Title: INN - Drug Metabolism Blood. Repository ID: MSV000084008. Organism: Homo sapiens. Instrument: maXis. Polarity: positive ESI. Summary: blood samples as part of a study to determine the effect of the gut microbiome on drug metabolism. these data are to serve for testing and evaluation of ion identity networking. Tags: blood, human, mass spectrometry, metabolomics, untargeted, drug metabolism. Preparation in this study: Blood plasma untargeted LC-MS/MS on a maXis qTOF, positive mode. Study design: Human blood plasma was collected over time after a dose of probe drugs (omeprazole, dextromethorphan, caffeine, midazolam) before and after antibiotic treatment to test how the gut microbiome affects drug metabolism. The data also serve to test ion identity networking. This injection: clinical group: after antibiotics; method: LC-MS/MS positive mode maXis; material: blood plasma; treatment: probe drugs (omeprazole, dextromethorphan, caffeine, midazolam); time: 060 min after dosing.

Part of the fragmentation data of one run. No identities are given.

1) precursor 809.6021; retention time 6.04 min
strong (>30%): 184.0722
medium (5-30%): 806.5591 809.5932
weak (<5%): 185.0759 805.5560 807.5679

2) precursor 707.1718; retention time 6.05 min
strong (>30%): 707.1696
medium (5-30%): 184.0711
weak (<5%): 80.9460 223.0606 227.0345 299.0613 372.1075 373.0989 447.1143 705.6105

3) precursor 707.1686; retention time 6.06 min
strong (>30%): 707.1694
weak (<5%): 184.0739 355.0653 356.0704 357.0687 372.0986 373.0977 446.1153 447.1120 448.1184

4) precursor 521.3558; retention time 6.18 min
strong (>30%): 521.3547
medium (5-30%): 143.0998 147.9431 191.9029 226.9563 266.9811 332.8554 368.8623 373.1290 505.4612

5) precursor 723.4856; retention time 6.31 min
strong (>30%): 685.4377 686.4351
medium (5-30%): 273.0355 370.0745 383.1437 495.2725 552.3315 607.3920 663.4505 664.4540

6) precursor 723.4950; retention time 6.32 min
strong (>30%): 685.4334
medium (5-30%): 495.2603 551.3343 607.3869 663.4575 664.4550 686.4424
weak (<5%): 439.2012 552.3409 687.4545

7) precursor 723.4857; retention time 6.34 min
strong (>30%): 685.4371 686.4382
medium (5-30%): 552.3307 607.3842 663.4525 664.4550
weak (<5%): 495.2598 551.3239 608.4059 687.4398

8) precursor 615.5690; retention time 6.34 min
strong (>30%): 185.0398 198.8629 237.0718 242.8311 248.9043 275.0360 450.9971 535.4709 594.4856 613.5139

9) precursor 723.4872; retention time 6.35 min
strong (>30%): 663.4530 685.4364
medium (5-30%): 551.3289 607.4026 608.3965 664.4556 686.4372
weak (<5%): 495.2624 665.4506 687.4547

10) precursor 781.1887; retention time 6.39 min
strong (>30%): 184.0718 781.1892
medium (5-30%): 146.9787 254.8178 387.2874 447.1217 597.4846 598.4954 721.4695 763.0701

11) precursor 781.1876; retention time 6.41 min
strong (>30%): 184.0721 781.1875
medium (5-30%): 355.0684 356.0688 371.1000 373.1003
weak (<5%): 146.9802 357.0633 446.1260 597.4821

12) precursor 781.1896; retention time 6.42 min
strong (>30%): 781.1878
medium (5-30%): 184.0703 371.1021
weak (<5%): 355.0703 356.0721 372.0972 430.0882 445.1158 446.1203 447.1244

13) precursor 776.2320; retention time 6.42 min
strong (>30%): 266.9977 299.0566 355.0702 356.0722 371.0986 373.0927 429.0839 445.1174
medium (5-30%): 223.0600 372.1019

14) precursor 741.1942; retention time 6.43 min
strong (>30%): 281.0492 299.0599 415.0377 416.0375 503.1066 685.4323
medium (5-30%): 300.0590 344.9770 361.0208 429.0842

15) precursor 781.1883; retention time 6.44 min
strong (>30%): 184.0714 781.1891
medium (5-30%): 371.1075 373.0947
weak (<5%): 146.9800 355.0663 356.0686 358.0627 597.4885 721.4811

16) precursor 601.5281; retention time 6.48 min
strong (>30%): 601.5244
medium (5-30%): 245.1022 376.9843 431.7851 462.7045 542.4017 570.3135 581.4907 599.4642 599.5248

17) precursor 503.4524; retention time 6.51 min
strong (>30%): 503.4506
medium (5-30%): 107.9672 165.9305 190.9011 220.9662 251.1176 314.0268 369.7738 431.2464 501.3731

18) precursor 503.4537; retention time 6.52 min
strong (>30%): 503.4576
medium (5-30%): 90.9779 96.9186 109.1011 142.9382 199.1437 221.0753 365.8663 377.1300 419.9699

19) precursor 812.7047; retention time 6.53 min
strong (>30%): 184.0718
medium (5-30%): 264.2690 282.2816 567.9730 794.6960 795.6930 808.5840 809.5930 809.6489 810.6031

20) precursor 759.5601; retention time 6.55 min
strong (>30%): 184.0719
medium (5-30%): 185.0772
weak (<5%): 184.0413 476.2701 542.7523

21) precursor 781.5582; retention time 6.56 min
strong (>30%): 184.0721
medium (5-30%): 557.0981 575.4938 597.4828 598.4793 666.3740 721.4730 722.4777 779.2097 781.5668

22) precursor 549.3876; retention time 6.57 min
strong (>30%): 90.9685 207.1124 208.8935 370.2471 373.7231 487.1446 546.3995 547.2629 547.3533 549.3950

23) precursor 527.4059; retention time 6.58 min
strong (>30%): 527.4070
medium (5-30%): 80.9492 159.9656 208.9217 216.9277 257.9517 267.8546 303.0740 324.8902 336.9260

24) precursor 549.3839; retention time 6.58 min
strong (>30%): 82.9445 175.1246 191.9871 234.9312 267.1133 300.8016 312.2481 431.0789 492.7030 549.3836

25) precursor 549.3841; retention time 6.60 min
strong (>30%): 198.8624 282.2791 290.0207 298.3411 549.3855
medium (5-30%): 107.9657 206.8793 242.8940 256.2609 324.0066

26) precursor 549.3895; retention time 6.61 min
strong (>30%): 133.9787 178.1692 205.0210 253.8349 257.8568 271.0551 274.9201 278.8093 325.0623 372.8988

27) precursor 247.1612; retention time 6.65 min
strong (>30%): 124.0848
medium (5-30%): 80.9469 148.0869 193.8678 228.2301
weak (<5%): 124.0567 129.9459 155.9644

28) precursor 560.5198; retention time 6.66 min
strong (>30%): 82.9459 229.9604 560.5155
medium (5-30%): 150.1018 225.8744 271.0915 276.1230 298.8079 299.2931 365.7857

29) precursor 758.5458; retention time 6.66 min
strong (>30%): 184.0711
medium (5-30%): 185.0783
weak (<5%): 383.2501 401.8323 424.7794 755.6122

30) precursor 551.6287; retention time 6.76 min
strong (>30%): 551.6324
medium (5-30%): 80.9454 107.9641 200.9762 298.0961 395.9914 439.8191 510.3576 511.3933 549.3478
